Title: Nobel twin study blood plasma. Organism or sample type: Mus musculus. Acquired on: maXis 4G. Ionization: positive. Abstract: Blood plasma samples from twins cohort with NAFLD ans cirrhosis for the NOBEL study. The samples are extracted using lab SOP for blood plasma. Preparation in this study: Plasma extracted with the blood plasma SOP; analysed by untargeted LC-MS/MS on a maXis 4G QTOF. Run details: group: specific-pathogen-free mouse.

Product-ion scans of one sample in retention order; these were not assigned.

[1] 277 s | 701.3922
{"mass_to_charge": [224.100, 334.989, 462.671, 485.075, 530.447, 605.066, 692.961, 697.383, 698.373, 701.391], "h": [3, 3, 3, 3, 3, 4, 5, 5, 15, 100]}

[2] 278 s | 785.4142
{"mass_to_charge": [84.054, 87.046, 133.088, 199.094, 457.928, 764.430, 765.435, 781.459, 782.468, 785.414], "h": [1, 1, 2, 1, 1, 3, 2, 5, 1, 100]}

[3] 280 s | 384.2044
{"mass_to_charge": [89.062, 133.087, 166.092, 177.112, 188.104, 232.135, 381.700, 382.200, 382.701, 384.206], "h": [10, 5, 6, 3, 4, 2, 9, 5, 3, 100]}

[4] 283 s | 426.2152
{"mass_to_charge": [89.062, 111.044, 133.087, 230.114, 252.128, 415.226, 415.727, 423.203, 423.709, 426.215], "h": [9, 2, 9, 5, 2, 4, 6, 2, 10, 100]}

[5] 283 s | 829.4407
{"mass_to_charge": [90.062, 134.088, 177.114, 445.991, 529.457, 767.466, 768.459, 825.482, 826.482, 829.441], "h": [2, 2, 2, 1, 1, 1, 2, 2, 2, 100]}

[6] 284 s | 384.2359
{"mass_to_charge": [80.055, 89.061, 102.068, 124.082, 133.087, 146.095, 155.101, 177.113, 199.125, 205.133], "h": [21, 99, 22, 19, 100, 17, 31, 61, 12, 11]}

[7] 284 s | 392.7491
{"mass_to_charge": [80.055, 89.061, 133.087, 144.076, 146.093, 155.100, 166.090, 177.112, 188.105, 199.124], "h": [11, 100, 80, 20, 10, 26, 20, 52, 12, 24]}

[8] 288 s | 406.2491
{"mass_to_charge": [80.055, 89.061, 102.068, 124.081, 133.087, 146.095, 155.100, 177.113, 199.127, 221.138], "h": [17, 100, 22, 15, 86, 12, 37, 55, 10, 13]}

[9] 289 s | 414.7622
{"mass_to_charge": [89.060, 124.080, 133.086, 144.079, 155.098, 166.092, 177.114, 188.102, 221.139, 406.248], "h": [95, 10, 100, 13, 23, 18, 49, 14, 29, 9]}

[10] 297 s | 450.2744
{"mass_to_charge": [89.060, 102.068, 124.082, 133.088, 155.102, 168.106, 177.112, 199.125, 221.138, 435.212], "h": [94, 28, 18, 97, 46, 17, 100, 25, 38, 15]}

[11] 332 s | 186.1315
{"mass_to_charge": [75.028, 78.008, 98.023, 99.063, 127.093, 143.998, 145.105, 163.116, 181.126, 186.133], "h": [15, 5, 5, 6, 24, 6, 12, 100, 61, 15]}

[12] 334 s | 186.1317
{"mass_to_charge": [83.085, 107.088, 121.109, 127.095, 144.987, 145.105, 153.094, 163.116, 164.062, 181.125], "h": [5, 7, 6, 12, 6, 19, 5, 100, 9, 25]}

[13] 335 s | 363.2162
{"mass_to_charge": [121.065, 145.104, 147.115, 163.109, 187.112, 189.123, 203.142, 223.136, 345.203, 363.212], "h": [49, 15, 15, 13, 15, 15, 14, 12, 14, 100]}

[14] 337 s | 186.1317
{"mass_to_charge": [95.017, 123.119, 127.093, 145.105, 163.115, 164.117, 165.113, 181.127, 182.129, 186.133], "h": [8, 14, 33, 28, 100, 17, 10, 25, 6, 14]}

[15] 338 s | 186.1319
{"mass_to_charge": [75.027, 89.042, 93.037, 109.099, 127.098, 145.105, 163.116, 165.112, 181.125, 186.133], "h": [16, 6, 10, 6, 33, 28, 100, 8, 35, 24]}

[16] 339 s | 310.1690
{"mass_to_charge": [120.012, 138.024, 156.072, 190.988, 198.043, 202.077, 238.030, 263.125, 295.029, 307.186], "h": [15, 100, 10, 10, 66, 10, 15, 10, 10, 10]}

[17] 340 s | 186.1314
{"mass_to_charge": [75.027, 107.051, 127.095, 145.106, 163.116, 164.061, 164.124, 181.127, 182.129, 186.131], "h": [16, 4, 30, 30, 100, 6, 14, 25, 5, 25]}

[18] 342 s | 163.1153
{"mass_to_charge": [77.009, 101.099, 109.017, 117.065, 128.052, 134.977, 137.059, 149.060, 160.067, 163.114], "h": [35, 32, 35, 40, 61, 40, 63, 41, 38, 100]}

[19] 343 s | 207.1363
{"mass_to_charge": [84.959, 95.084, 105.073, 115.077, 125.982, 143.997, 173.129, 174.062, 176.010, 207.136], "h": [8, 7, 7, 8, 14, 17, 8, 10, 8, 100]}

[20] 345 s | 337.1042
{"mass_to_charge": [119.085, 130.072, 177.011, 206.984, 208.888, 221.050, 222.932, 298.331, 324.117, 337.101], "h": [11, 10, 11, 12, 12, 10, 12, 10, 10, 100]}

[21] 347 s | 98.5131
{"mass_to_charge": [80.974, 87.005, 96.011, 97.012], "h": [23, 100, 24, 24]}

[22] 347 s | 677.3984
{"mass_to_charge": [89.060, 133.085, 173.117, 243.126, 283.178, 287.142, 389.188, 419.236, 481.259, 609.706], "h": [61, 100, 29, 45, 23, 24, 27, 27, 30, 26]}

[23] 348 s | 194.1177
{"mass_to_charge": [107.960, 117.068, 134.992, 136.047, 138.071, 148.013, 150.936, 151.051, 151.953, 194.117], "h": [24, 17, 16, 16, 23, 21, 16, 21, 17, 100]}

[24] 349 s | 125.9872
{"mass_to_charge": [77.007, 80.004, 82.974, 84.961, 93.021, 101.033, 102.973, 110.975, 114.017, 116.973], "h": [10, 7, 6, 100, 13, 12, 10, 15, 9, 15]}

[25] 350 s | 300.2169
{"mass_to_charge": [128.071, 139.007, 142.088, 170.997, 188.092, 202.952, 215.798, 246.087, 270.139, 300.216], "h": [64, 10, 25, 10, 55, 11, 11, 10, 11, 100]}

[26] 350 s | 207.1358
{"mass_to_charge": [84.961, 121.103, 160.081, 166.979, 167.063, 184.966, 187.978, 189.960, 203.065, 207.135], "h": [18, 17, 14, 14, 17, 13, 14, 13, 14, 100]}

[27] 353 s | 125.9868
{"mass_to_charge": [79.021, 84.961, 88.024, 97.065, 97.990, 105.033, 116.015, 116.028, 120.986, 125.984], "h": [11, 100, 10, 9, 12, 10, 7, 12, 10, 9]}

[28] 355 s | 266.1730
{"mass_to_charge": [79.053, 97.991, 164.988, 191.102, 201.007, 214.934, 219.014, 224.096, 247.981, 266.172], "h": [9, 7, 8, 9, 11, 7, 8, 8, 7, 100]}

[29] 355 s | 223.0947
{"mass_to_charge": [120.997, 138.998, 141.097, 164.986, 167.066, 182.997, 192.082, 201.008, 219.018, 223.095], "h": [1, 1, 1, 5, 1, 9, 1, 12, 13, 100]}

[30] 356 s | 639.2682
{"mass_to_charge": [164.986, 182.997, 201.008, 239.060, 257.070, 275.081, 439.164, 440.168, 457.174, 458.179], "h": [18, 26, 15, 24, 28, 55, 100, 21, 25, 7]}

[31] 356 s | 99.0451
{"mass_to_charge": [81.034, 82.038, 87.005, 96.008, 99.044], "h": [24, 3, 5, 3, 100]}

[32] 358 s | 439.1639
{"mass_to_charge": [165.995, 182.995, 257.070, 275.080, 315.026, 339.040, 346.995, 367.101, 436.653, 439.165], "h": [14, 19, 21, 100, 14, 18, 24, 16, 16, 73]}

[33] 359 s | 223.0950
{"mass_to_charge": [141.961, 156.988, 159.971, 175.027, 181.088, 182.994, 197.124, 209.021, 219.018, 223.095], "h": [7, 8, 12, 8, 20, 10, 8, 7, 12, 100]}

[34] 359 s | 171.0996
{"mass_to_charge": [110.973, 111.080, 112.974, 128.986, 131.039, 131.932, 132.008, 150.013, 165.014, 171.100], "h": [7, 4, 5, 20, 5, 12, 4, 4, 5, 100]}

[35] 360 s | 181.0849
{"mass_to_charge": [83.049, 87.047, 99.043, 122.057, 123.080, 138.082, 141.960, 157.051, 164.987, 181.082], "h": [16, 16, 17, 16, 60, 20, 24, 28, 24, 100]}

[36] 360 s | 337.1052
{"mass_to_charge": [125.989, 177.022, 184.075, 237.189, 239.127, 241.296, 276.993, 295.188, 335.212, 337.105], "h": [10, 12, 11, 22, 10, 12, 12, 11, 14, 100]}

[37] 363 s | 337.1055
{"mass_to_charge": [95.046, 149.013, 237.189, 244.118, 272.093, 299.299, 313.203, 317.079, 335.172, 337.107], "h": [13, 20, 20, 13, 13, 14, 14, 14, 15, 100]}

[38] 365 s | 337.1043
{"mass_to_charge": [157.956, 161.042, 175.145, 189.975, 280.144, 293.118, 295.990, 333.053, 335.183, 337.101], "h": [15, 16, 18, 26, 14, 16, 15, 15, 22, 100]}

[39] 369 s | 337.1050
{"mass_to_charge": [172.975, 213.974, 241.193, 243.021, 245.964, 252.113, 273.152, 278.185, 302.931, 337.102], "h": [16, 15, 14, 15, 17, 21, 16, 18, 16, 100]}

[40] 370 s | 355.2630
{"mass_to_charge": [81.070, 105.073, 119.086, 121.102, 159.114, 161.136, 171.117, 173.137, 337.248, 355.263], "h": [8, 9, 8, 10, 12, 11, 12, 9, 14, 100]}

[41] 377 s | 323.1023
{"mass_to_charge": [180.080, 205.077, 206.087, 207.094, 217.075, 234.080, 263.080, 264.087, 309.090, 323.104], "h": [12, 21, 22, 15, 12, 8, 100, 15, 29, 90]}

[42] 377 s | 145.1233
{"mass_to_charge": [84.962, 103.956, 104.010, 117.094, 121.967, 122.969, 123.966, 131.963, 132.961, 145.124], "h": [8, 18, 8, 7, 100, 4, 18, 22, 5, 91]}

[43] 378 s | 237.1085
{"mass_to_charge": [123.084, 135.082, 136.082, 163.080, 178.127, 181.086, 182.091, 208.123, 231.053, 237.107], "h": [6, 83, 8, 6, 6, 100, 10, 4, 4, 5]}

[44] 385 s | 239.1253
{"mass_to_charge": [123.083, 124.011, 138.134, 146.908, 193.155, 199.029, 217.040, 221.155, 235.050, 239.124], "h": [14, 15, 15, 14, 32, 26, 49, 34, 25, 100]}

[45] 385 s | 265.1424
{"mass_to_charge": [135.079, 174.014, 191.011, 191.099, 199.025, 215.110, 224.123, 234.052, 242.131, 265.140], "h": [11, 11, 11, 13, 17, 10, 20, 12, 9, 100]}

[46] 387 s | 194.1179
{"mass_to_charge": [107.958, 123.078, 135.044, 155.036, 157.010, 162.056, 166.011, 178.981, 181.016, 194.116], "h": [14, 12, 28, 12, 17, 11, 21, 12, 11, 100]}

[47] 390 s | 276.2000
{"mass_to_charge": [100.992, 163.151, 181.160, 199.168, 259.132, 259.173, 260.180, 261.176, 264.129, 276.199], "h": [7, 18, 12, 9, 14, 100, 20, 12, 6, 12]}

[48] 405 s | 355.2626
{"mass_to_charge": [133.103, 153.086, 169.102, 173.133, 175.114, 183.122, 199.148, 229.175, 261.188, 355.262], "h": [16, 17, 20, 21, 12, 13, 12, 13, 15, 100]}

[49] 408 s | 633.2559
{"mass_to_charge": [225.102, 239.119, 255.112, 299.138, 300.141, 317.111, 326.126, 327.133, 428.154, 633.256], "h": [4, 5, 6, 36, 10, 3, 3, 4, 4, 100]}

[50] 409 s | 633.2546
{"mass_to_charge": [199.089, 240.127, 299.137, 300.147, 411.160, 429.166, 473.151, 478.194, 514.149, 633.255], "h": [24, 21, 91, 35, 23, 22, 21, 20, 28, 100]}

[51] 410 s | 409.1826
{"mass_to_charge": [102.115, 139.011, 169.015, 242.975, 280.047, 331.044, 376.059, 385.060, 407.133, 409.185], "h": [9, 5, 5, 4, 5, 7, 6, 6, 4, 100]}

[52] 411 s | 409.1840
{"mass_to_charge": [157.025, 181.086, 221.122, 224.065, 233.050, 242.067, 286.120, 375.032, 376.948, 409.181], "h": [8, 8, 8, 12, 10, 10, 9, 8, 9, 100]}

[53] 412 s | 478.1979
{"mass_to_charge": [172.949, 197.108, 225.099, 253.103, 297.121, 390.184, 391.186, 450.201, 460.188, 478.195], "h": [9, 18, 10, 12, 15, 14, 10, 21, 24, 100]}

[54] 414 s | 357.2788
{"mass_to_charge": [121.101, 127.079, 135.120, 139.121, 175.149, 323.044, 346.987, 349.152, 355.244, 357.277], "h": [17, 9, 10, 8, 12, 10, 9, 9, 11, 100]}

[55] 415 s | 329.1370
{"mass_to_charge": [133.963, 139.005, 164.081, 171.955, 175.017, 196.959, 240.120, 308.902, 310.108, 329.134], "h": [15, 15, 15, 14, 16, 19, 19, 16, 16, 100]}

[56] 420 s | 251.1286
{"mass_to_charge": [115.040, 135.080, 147.119, 151.972, 153.054, 161.064, 172.124, 172.994, 209.118, 210.122], "h": [5, 6, 5, 6, 26, 9, 7, 5, 100, 21]}

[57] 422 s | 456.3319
{"mass_to_charge": [109.099, 121.104, 130.941, 156.930, 170.967, 185.140, 322.222, 366.060, 419.319, 456.331], "h": [17, 19, 17, 18, 18, 22, 17, 17, 17, 100]}

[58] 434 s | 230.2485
{"mass_to_charge": [79.052, 107.059, 117.071, 127.074, 156.062, 172.985, 183.124, 197.086, 217.113, 230.250], "h": [12, 13, 11, 17, 12, 11, 11, 11, 15, 100]}

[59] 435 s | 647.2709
{"mass_to_charge": [190.090, 225.097, 243.114, 255.114, 271.139, 273.128, 299.137, 300.137, 515.214, 647.274], "h": [14, 13, 21, 12, 19, 10, 37, 13, 12, 100]}

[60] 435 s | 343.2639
{"mass_to_charge": [81.069, 85.032, 161.133, 203.108, 217.193, 261.191, 283.244, 307.241, 325.253, 343.265], "h": [15, 17, 16, 18, 16, 28, 21, 15, 25, 100]}

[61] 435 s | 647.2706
{"mass_to_charge": [209.084, 254.118, 286.138, 299.104, 299.139, 300.147, 327.140, 442.163, 601.016, 647.273], "h": [16, 18, 13, 17, 38, 19, 16, 14, 15, 100]}

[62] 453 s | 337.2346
{"mass_to_charge": [95.089, 123.075, 183.015, 247.124, 263.903, 279.970, 307.182, 310.209, 311.101, 337.236], "h": [9, 11, 9, 11, 8, 10, 10, 9, 8, 100]}

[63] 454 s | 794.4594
{"mass_to_charge": [119.090, 184.072, 247.244, 264.269, 265.270, 362.248, 380.256, 381.254, 437.188, 792.544], "h": [7, 25, 17, 100, 15, 13, 71, 13, 29, 9]}

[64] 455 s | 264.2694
{"mass_to_charge": [82.067, 83.089, 96.084, 146.993, 174.978, 206.970, 217.016, 217.102, 220.053, 264.268], "h": [23, 10, 12, 8, 10, 9, 11, 12, 10, 100]}

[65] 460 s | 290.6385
{"mass_to_charge": [104.107, 112.991, 118.920, 124.999, 149.094, 162.946, 172.955, 184.074, 240.101, 245.157], "h": [25, 17, 18, 18, 15, 30, 15, 53, 100, 15]}

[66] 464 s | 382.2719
{"mass_to_charge": [93.071, 262.253, 263.266, 264.269, 265.273, 266.287, 284.295, 285.300, 364.261, 382.271], "h": [4, 5, 5, 100, 27, 46, 100, 10, 8, 78]}

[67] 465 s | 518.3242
{"mass_to_charge": [86.098, 104.108, 105.111, 119.085, 125.000, 146.983, 166.067, 184.074, 500.303, 518.323], "h": [6, 30, 3, 2, 11, 2, 3, 71, 6, 100]}

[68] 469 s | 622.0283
{"mass_to_charge": [210.920, 229.921, 244.927, 274.931, 289.939, 290.927, 361.276, 477.985, 540.006, 622.029], "h": [4, 4, 3, 5, 3, 4, 12, 4, 11, 100]}

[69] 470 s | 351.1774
{"mass_to_charge": [140.028, 184.074, 264.270, 265.275, 267.138, 309.170, 323.152, 333.208, 341.180, 351.178], "h": [1, 17, 11, 3, 1, 1, 2, 1, 1, 100]}

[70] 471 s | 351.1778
{"mass_to_charge": [93.069, 124.091, 184.073, 186.079, 240.102, 264.269, 265.275, 302.099, 335.118, 351.177], "h": [2, 2, 10, 3, 2, 9, 2, 2, 1, 100]}

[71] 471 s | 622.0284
{"mass_to_charge": [184.075, 227.928, 246.926, 361.274, 362.280, 415.972, 475.996, 477.987, 540.008, 622.027], "h": [5, 4, 4, 54, 16, 5, 6, 4, 10, 100]}

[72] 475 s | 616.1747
{"mass_to_charge": [267.940, 497.145, 498.147, 499.141, 500.154, 557.156, 558.161, 572.152, 614.158, 616.177], "h": [19, 18, 36, 18, 18, 29, 16, 26, 31, 100]}

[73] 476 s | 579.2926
{"mass_to_charge": [98.985, 105.075, 109.029, 155.007, 181.083, 184.072, 337.274, 503.071, 576.859, 577.348], "h": [36, 18, 20, 38, 18, 45, 100, 21, 29, 28]}

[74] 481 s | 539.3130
{"mass_to_charge": [86.097, 104.107, 125.001, 146.982, 184.074, 240.101, 337.274, 338.272, 483.248, 539.310], "h": [7, 5, 11, 15, 100, 3, 10, 2, 9, 13]}

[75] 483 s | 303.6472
{"mass_to_charge": [86.098, 104.108, 125.001, 154.941, 162.947, 167.046, 180.959, 181.027, 184.073, 240.102], "h": [20, 37, 31, 22, 18, 20, 17, 17, 100, 92]}

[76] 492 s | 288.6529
{"mass_to_charge": [86.096, 95.084, 114.953, 115.075, 125.000, 164.000, 184.073, 237.229, 240.098, 258.105], "h": [19, 37, 20, 29, 21, 22, 48, 21, 100, 19]}

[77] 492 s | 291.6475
{"mass_to_charge": [104.105, 112.992, 136.935, 151.015, 162.948, 179.005, 184.075, 216.976, 240.100, 283.155], "h": [100, 46, 52, 48, 46, 40, 86, 36, 71, 73]}

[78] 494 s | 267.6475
{"mass_to_charge": [86.097, 112.993, 118.922, 125.001, 136.932, 154.943, 162.949, 181.027, 184.075, 240.100], "h": [16, 18, 13, 17, 25, 13, 16, 14, 84, 100]}

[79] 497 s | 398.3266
{"mass_to_charge": [85.030, 135.119, 144.102, 184.071, 296.300, 297.296, 339.251, 379.749, 388.258, 398.326], "h": [24, 5, 4, 3, 10, 2, 4, 3, 3, 100]}

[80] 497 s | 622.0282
{"mass_to_charge": [104.107, 274.930, 287.947, 331.957, 351.957, 363.291, 364.300, 455.982, 540.002, 622.030], "h": [5, 6, 5, 4, 5, 22, 6, 4, 10, 100]}

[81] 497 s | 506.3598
{"mass_to_charge": [86.098, 104.108, 105.110, 125.000, 184.075, 339.124, 363.285, 375.262, 503.293, 506.358], "h": [6, 45, 5, 13, 33, 3, 5, 3, 5, 100]}

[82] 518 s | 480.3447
{"mass_to_charge": [86.098, 104.108, 105.111, 125.002, 166.064, 181.026, 184.074, 240.097, 339.289, 480.344], "h": [16, 57, 5, 23, 5, 6, 46, 4, 7, 100]}

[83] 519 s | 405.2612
{"mass_to_charge": [95.086, 119.048, 184.076, 199.093, 334.109, 334.175, 349.108, 368.203, 392.754, 405.262], "h": [3, 3, 5, 4, 4, 4, 3, 4, 3, 100]}

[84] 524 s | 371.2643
{"mass_to_charge": [162.947, 180.961, 216.980, 247.101, 258.041, 290.166, 305.143, 362.262, 369.263, 371.262], "h": [56, 33, 30, 29, 44, 31, 56, 50, 51, 100]}

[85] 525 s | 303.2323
{"mass_to_charge": [81.070, 93.071, 95.086, 115.052, 133.101, 157.098, 196.927, 239.180, 255.998, 303.231], "h": [34, 34, 22, 19, 31, 26, 22, 23, 24, 100]}

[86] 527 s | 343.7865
{"mass_to_charge": [82.069, 88.078, 109.101, 125.000, 128.968, 184.074, 199.088, 264.267, 265.271, 301.221], "h": [7, 11, 10, 10, 7, 100, 8, 45, 17, 9]}

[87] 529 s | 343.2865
{"mass_to_charge": [86.100, 125.004, 179.110, 184.074, 209.083, 264.267, 265.270, 294.675, 301.232, 341.250], "h": [13, 12, 10, 100, 10, 47, 17, 10, 10, 11]}

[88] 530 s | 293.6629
{"mass_to_charge": [104.109, 112.991, 118.922, 125.002, 132.963, 158.041, 184.075, 214.974, 240.098, 254.994], "h": [100, 52, 72, 81, 46, 75, 58, 43, 64, 43]}

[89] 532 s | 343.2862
{"mass_to_charge": [125.000, 171.035, 184.074, 185.081, 240.211, 256.267, 264.271, 302.145, 341.264, 341.307], "h": [32, 12, 100, 29, 13, 20, 66, 12, 20, 27]}

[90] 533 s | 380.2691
{"mass_to_charge": [83.022, 84.962, 96.081, 107.083, 187.029, 264.268, 265.276, 282.281, 321.125, 327.154], "h": [18, 18, 16, 16, 20, 100, 24, 17, 19, 16]}

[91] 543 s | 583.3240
{"mass_to_charge": [104.109, 136.931, 155.011, 184.075, 267.268, 341.306, 342.306, 421.264, 524.379, 565.314], "h": [27, 24, 100, 40, 16, 90, 39, 33, 18, 43]}

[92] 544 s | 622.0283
{"mass_to_charge": [184.073, 245.943, 269.939, 291.940, 341.299, 443.254, 540.005, 558.021, 620.392, 622.027], "h": [30, 5, 6, 5, 10, 7, 14, 5, 6, 100]}

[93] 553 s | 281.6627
{"mass_to_charge": [95.088, 104.109, 112.991, 118.921, 121.106, 154.940, 162.947, 180.959, 184.074, 247.242], "h": [29, 70, 32, 24, 22, 24, 27, 52, 100, 37]}

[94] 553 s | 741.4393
{"mass_to_charge": [163.021, 184.074, 185.077, 264.267, 463.224, 543.337, 544.331, 737.497, 738.507, 741.441], "h": [3, 11, 3, 5, 4, 6, 3, 4, 4, 100]}

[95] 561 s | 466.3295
{"mass_to_charge": [155.009, 294.316, 295.318, 296.322, 312.325, 392.292, 425.303, 448.317, 449.326, 466.328], "h": [6, 46, 21, 4, 18, 6, 5, 12, 6, 100]}

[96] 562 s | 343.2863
{"mass_to_charge": [77.005, 86.097, 117.037, 131.006, 166.064, 184.050, 184.074, 185.075, 245.190, 264.265], "h": [9, 11, 7, 7, 10, 8, 100, 7, 7, 69]}

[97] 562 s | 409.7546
{"mass_to_charge": [86.097, 162.946, 163.017, 337.206, 341.178, 342.182, 345.211, 363.223, 371.264, 409.752], "h": [10, 9, 7, 18, 100, 14, 13, 11, 18, 11]}

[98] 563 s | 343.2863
{"mass_to_charge": [109.104, 124.043, 124.999, 184.074, 186.078, 264.270, 265.274, 273.148, 301.150, 322.764], "h": [6, 7, 13, 100, 7, 66, 17, 6, 5, 8]}

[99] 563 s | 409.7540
{"mass_to_charge": [162.947, 163.017, 180.959, 184.072, 319.196, 341.179, 342.181, 345.212, 359.186, 371.267], "h": [13, 17, 8, 7, 9, 100, 21, 13, 15, 9]}

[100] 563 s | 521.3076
{"mass_to_charge": [86.097, 104.108, 125.000, 184.074, 185.075, 258.115, 341.309, 502.334, 506.363, 521.310], "h": [5, 35, 10, 100, 3, 2, 3, 2, 7, 43]}

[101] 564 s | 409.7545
{"mass_to_charge": [86.097, 163.017, 184.071, 331.222, 337.204, 341.180, 342.178, 345.212, 359.189, 371.264], "h": [8, 8, 6, 7, 14, 100, 6, 7, 12, 10]}

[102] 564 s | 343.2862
{"mass_to_charge": [95.020, 125.000, 133.934, 145.103, 163.118, 166.064, 184.073, 223.173, 264.268, 265.275], "h": [7, 11, 8, 7, 8, 8, 100, 7, 65, 18]}

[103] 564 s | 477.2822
{"mass_to_charge": [167.054, 184.076, 304.177, 337.280, 341.175, 343.101, 403.229, 417.335, 439.318, 477.283], "h": [2, 3, 2, 2, 2, 2, 2, 3, 3, 100]}

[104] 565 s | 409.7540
{"mass_to_charge": [86.098, 163.013, 240.141, 337.207, 341.177, 342.180, 343.184, 345.212, 359.192, 371.264], "h": [16, 11, 10, 11, 100, 27, 10, 13, 8, 10]}

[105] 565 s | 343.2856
{"mass_to_charge": [86.100, 93.075, 119.088, 124.999, 125.065, 184.076, 264.269, 265.268, 269.202, 314.254], "h": [8, 8, 8, 10, 12, 100, 63, 10, 8, 8]}

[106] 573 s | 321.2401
{"mass_to_charge": [123.079, 193.128, 207.169, 211.096, 281.243, 291.166, 303.154, 317.122, 319.229, 321.239], "h": [5, 4, 5, 6, 6, 6, 5, 6, 10, 100]}

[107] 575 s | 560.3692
{"mass_to_charge": [86.098, 103.075, 104.107, 105.113, 146.984, 355.323, 501.296, 502.302, 557.367, 560.368], "h": [8, 6, 20, 8, 24, 15, 63, 8, 12, 100]}

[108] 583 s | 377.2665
{"mass_to_charge": [123.042, 213.128, 246.152, 307.187, 311.234, 322.884, 340.020, 360.230, 369.821, 377.264], "h": [16, 9, 9, 12, 10, 9, 11, 14, 10, 100]}

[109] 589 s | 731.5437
{"mass_to_charge": [124.999, 184.074, 185.078, 337.204, 374.254, 374.760, 377.267, 378.271, 729.594, 731.539], "h": [4, 100, 7, 2, 4, 4, 72, 15, 8, 3]}

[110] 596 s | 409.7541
{"mass_to_charge": [86.100, 319.190, 337.203, 341.178, 342.178, 345.212, 355.217, 359.181, 363.217, 371.766], "h": [11, 18, 21, 100, 20, 34, 12, 11, 12, 11]}

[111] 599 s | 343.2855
{"mass_to_charge": [86.099, 125.002, 127.153, 142.129, 149.138, 163.079, 184.074, 185.078, 251.245, 264.265], "h": [14, 23, 10, 10, 8, 10, 100, 11, 9, 47]}

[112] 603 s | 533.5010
{"mass_to_charge": [89.060, 256.267, 278.246, 279.248, 341.175, 399.256, 408.215, 433.161, 478.331, 502.320], "h": [4, 13, 100, 14, 3, 4, 4, 10, 9, 3]}

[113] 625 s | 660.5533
{"mass_to_charge": [304.261, 305.264, 379.282, 380.285, 381.288], "h": [12, 2, 100, 26, 4]}

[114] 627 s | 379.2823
{"mass_to_charge": [106.924, 111.114, 184.073, 262.252, 264.266, 317.206, 335.159, 346.297, 355.218, 379.282], "h": [7, 7, 13, 8, 8, 7, 8, 7, 8, 100]}

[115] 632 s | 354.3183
{"mass_to_charge": [75.026, 113.078, 125.000, 147.083, 184.074, 264.270, 265.272, 313.295, 331.302, 354.322], "h": [17, 17, 21, 19, 100, 44, 16, 24, 56, 40]}

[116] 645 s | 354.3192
{"mass_to_charge": [95.088, 124.997, 184.075, 264.269, 265.271, 313.292, 331.305, 332.301, 344.298, 354.320], "h": [15, 11, 100, 20, 11, 17, 73, 13, 12, 34]}

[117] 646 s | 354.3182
{"mass_to_charge": [75.027, 77.005, 99.063, 184.074, 264.268, 313.291, 331.304, 332.304, 349.315, 354.319], "h": [10, 26, 18, 76, 48, 28, 100, 29, 17, 63]}

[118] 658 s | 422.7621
{"mass_to_charge": [86.097, 181.085, 184.074, 209.081, 339.172, 367.193, 368.204, 369.203, 421.205, 422.761], "h": [34, 14, 42, 14, 19, 100, 28, 19, 20, 18]}
